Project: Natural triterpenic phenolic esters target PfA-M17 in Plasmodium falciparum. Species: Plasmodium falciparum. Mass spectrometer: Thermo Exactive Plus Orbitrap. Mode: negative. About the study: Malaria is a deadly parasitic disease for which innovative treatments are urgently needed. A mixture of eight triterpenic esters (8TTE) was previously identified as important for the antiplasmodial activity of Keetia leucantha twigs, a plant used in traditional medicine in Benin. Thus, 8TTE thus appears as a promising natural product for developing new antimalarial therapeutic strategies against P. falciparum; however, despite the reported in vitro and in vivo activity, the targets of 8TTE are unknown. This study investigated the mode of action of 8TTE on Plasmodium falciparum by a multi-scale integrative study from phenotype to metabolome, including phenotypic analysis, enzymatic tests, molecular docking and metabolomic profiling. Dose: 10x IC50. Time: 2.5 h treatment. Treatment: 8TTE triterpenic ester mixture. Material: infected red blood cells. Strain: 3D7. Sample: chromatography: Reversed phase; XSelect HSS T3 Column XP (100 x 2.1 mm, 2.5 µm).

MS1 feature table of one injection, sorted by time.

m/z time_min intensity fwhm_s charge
345.194 19.24 6.7e5 4 -
333.194 19.24 5.8e5 9 -
623.498 19.24 5.6e5 5 -
451.316 19.24 5.5e5 6 -
540.436 19.24 4.8e5 4 -
622.404 19.24 4.5e5 6 -
629.509 19.24 4.2e5 10 -
596.535 19.25 3.6e6 4 1
425.337 19.25 2.9e6 4 1
313.249 19.25 2.3e6 5 1
335.210 19.25 2.2e6 10 1
373.310 19.25 2.0e6 5 1
349.225 19.25 1.5e6 4 -
368.207 19.25 8.9e5 5 -
625.587 19.25 7.4e5 3 -
541.457 19.25 7.2e5 5 -
418.314 19.25 5.8e5 4 -
568.504 19.25 5.6e5 4 -
626.546 19.25 5.4e5 4 -
347.209 19.25 5.4e5 4 -
659.473 19.25 5.4e5 2 -
351.222 19.25 5.0e5 4 -
610.514 19.25 4.9e5 3 -
418.243 19.25 4.4e5 4 -
317.199 19.25 4.3e5 3 -
661.452 19.26 2.2e6 4 1
423.322 19.26 2.0e6 11 1
313.165 19.26 1.8e6 4 -
702.515 19.26 1.2e6 3 -
575.416 19.26 1.0e6 4 1
661.562 19.26 9.6e5 3 1
311.197 19.26 7.9e5 5 -
331.238 19.26 7.0e5 5 -
663.469 19.26 7.0e5 4 -
337.285 19.26 6.7e5 11 -
405.251 19.26 5.7e5 10 -
428.311 19.27 2.6e6 6 1
384.241 19.27 1.6e6 4 1
366.227 19.27 1.4e6 13 -
581.488 19.27 1.3e6 3 -
351.227 19.27 1.1e6 10 -
697.536 19.27 1.0e6 3 1
304.168 19.27 8.3e5 4 -
593.488 19.27 5.9e5 7 -
429.295 19.28 3.1e6 9 1
356.243 19.28 2.4e6 12 1
593.415 19.28 2.4e6 6 1
339.228 19.28 2.4e6 7 1
401.264 19.28 9.5e5 8 -
410.290 19.28 7.4e5 4 -
400.288 19.28 4.6e5 10 -
636.457 19.29 4.3e6 4 1
358.222 19.29 2.5e6 21 1
329.196 19.29 1.6e6 6 1
631.478 19.29 1.6e6 3 1
269.175 19.29 1.3e6 8 -
567.436 19.29 1.2e6 7 1
609.410 19.29 8.4e5 8 -
551.441 19.29 7.8e5 4 -
495.343 19.29 6.8e5 8 -
512.358 19.29 5.1e5 5 -
625.514 19.29 2.9e6 4 1
559.373 19.29 2.6e6 4 1
567.400 19.29 1.8e6 6 1
567.472 19.29 1.6e6 6 1
345.238 19.29 1.2e6 19 -
603.436 19.29 1.2e6 4 -
400.233 19.29 1.2e6 7 -
386.253 19.29 1.2e6 8 -
441.332 19.29 8.4e5 17 -
569.416 19.29 7.1e5 6 -
497.395 19.29 6.2e5 7 -
322.274 19.29 6.1e5 4 -
450.321 19.29 5.6e5 4 -
440.300 19.29 5.3e5 6 -
561.389 19.29 4.4e5 6 -
442.316 19.30 1.3e6 6 -
372.238 19.30 1.2e6 7 1
253.167 19.30 9.4e5 5 -
368.290 19.30 7.6e5 6 -
682.499 19.30 4.8e5 2 -
706.535 19.30 4.7e5 4 -
537.389 19.31 3.8e6 4 1
582.447 19.31 2.9e6 6 -
269.186 19.31 2.3e6 5 1
581.416 19.31 1.8e6 7 1
456.295 19.31 8.2e5 7 -
583.467 19.31 7.5e5 6 -
293.223 19.31 7.5e5 6 -
329.208 19.31 7.0e5 7 -
564.409 19.31 5.6e5 7 -
438.285 19.31 4.8e5 6 -
403.259 19.31 4.7e5 5 -
534.389 19.31 4.5e5 5 -
535.374 19.31 4.2e5 4 -
321.217 19.32 4.3e5 9 -
553.421 19.33 2.6e6 4 1
316.248 19.33 2.1e6 6 1
578.415 19.33 1.1e6 10 1
666.468 19.33 1.1e6 5 1
551.405 19.33 6.3e5 7 -
611.426 19.33 5.5e5 7 -
270.207 19.34 3.9e6 5 1
583.431 19.34 2.2e6 5 1
520.363 19.34 1.8e6 4 1
563.405 19.34 1.7e6 7 -
523.374 19.34 1.2e6 7 1
583.450 19.34 1.1e6 7 -
333.218 19.34 1.1e6 4 -
437.337 19.34 1.0e6 9 1
256.227 19.34 6.5e5 4 -
302.233 19.34 6.4e5 7 -
409.306 19.34 5.0e5 8 -
607.431 19.34 4.9e5 4 -
416.264 19.34 4.2e5 5 -
266.212 19.35 4.3e6 5 1
293.186 19.35 1.4e6 6 -
389.256 19.35 9.7e5 6 -
350.280 19.35 8.5e5 7 -
395.326 19.35 7.5e5 6 -
496.363 19.35 6.8e5 4 -
493.363 19.35 6.8e5 8 -
357.191 19.35 6.7e5 5 -
291.171 19.35 5.4e5 4 -
386.217 19.35 4.7e5 11 -
481.363 19.35 4.6e5 6 -
499.374 19.36 3.2e6 4 1
304.193 19.36 1.9e6 4 -
328.248 19.36 1.9e6 5 1
509.394 19.36 1.6e6 3 1
511.374 19.36 1.1e6 9 1
577.432 19.36 9.9e5 3 -
302.188 19.36 8.1e5 3 -
388.269 19.36 7.4e5 6 -
471.342 19.36 6.6e5 4 -
348.199 19.36 6.1e5 3 -
483.379 19.36 5.6e5 4 -
526.421 19.36 5.1e5 4 -
303.196 19.36 4.3e5 3 -
524.405 19.37 3.5e6 3 1
317.199 19.37 2.4e6 4 1
363.228 19.37 2.3e6 5 1
543.400 19.37 1.6e6 3 1
425.265 19.37 1.5e6 6 1
322.201 19.37 8.9e5 10 -
510.389 19.37 8.7e5 3 -
382.222 19.37 7.6e5 17 -
409.342 19.37 6.6e5 10 -
480.343 19.37 5.9e5 8 -
351.204 19.37 5.9e5 3 -
540.400 19.37 5.2e5 4 -
508.374 19.37 5.0e5 4 -
411.249 19.37 4.4e5 36 -
517.384 19.37 4.4e5 3 -
294.218 19.38 4.5e6 4 1
498.390 19.38 1.2e6 3 1
352.212 19.38 8.9e5 46 -
336.194 19.38 5.3e5 4 -
508.410 19.38 5.1e5 3 -
484.410 19.38 4.6e5 6 -
370.278 19.38 4.2e5 4 -
288.217 19.39 2.6e6 9 1
391.272 19.39 4.6e5 7 -
737.542 19.39 4.3e5 7 -
301.204 19.39 4.3e5 2 -
250.144 19.39 4.2e5 12 -
609.519 19.40 3.2e6 6 1
415.316 19.40 2.4e6 7 1
325.249 19.40 1.9e6 5 1
683.494 19.40 8.0e5 4 -
349.212 19.40 6.0e5 6 -
608.535 19.41 2.7e6 4 1
668.484 19.41 1.4e6 5 1
627.530 19.41 1.3e6 4 1
473.283 19.41 1.3e6 6 1
649.489 19.41 1.1e6 3 1
723.562 19.41 1.1e6 5 1
576.400 19.41 1.0e6 3 1
656.483 19.41 8.9e5 6 1
721.546 19.41 8.5e5 5 1
592.540 19.41 6.5e5 3 -
543.472 19.41 5.8e5 3 -
268.155 19.41 5.1e5 5 -
569.488 19.41 5.1e5 4 -
614.436 19.41 5.0e5 8 -
682.462 19.41 5.0e5 8 -
554.488 19.41 4.7e5 3 -
647.535 19.42 9.3e5 4 1
719.530 19.42 8.9e5 5 -
663.468 19.42 8.8e5 4 1
688.488 19.42 7.7e5 4 1
716.532 19.42 6.6e5 4 -
624.530 19.43 8.7e5 4 1
543.223 19.43 6.1e5 5 -
664.452 19.43 5.6e5 7 -
739.557 19.43 5.3e5 5 -
707.493 19.43 5.1e5 4 -
557.488 19.43 5.0e5 4 -
721.509 19.43 4.6e5 4 -
559.325 19.43 4.4e5 4 -
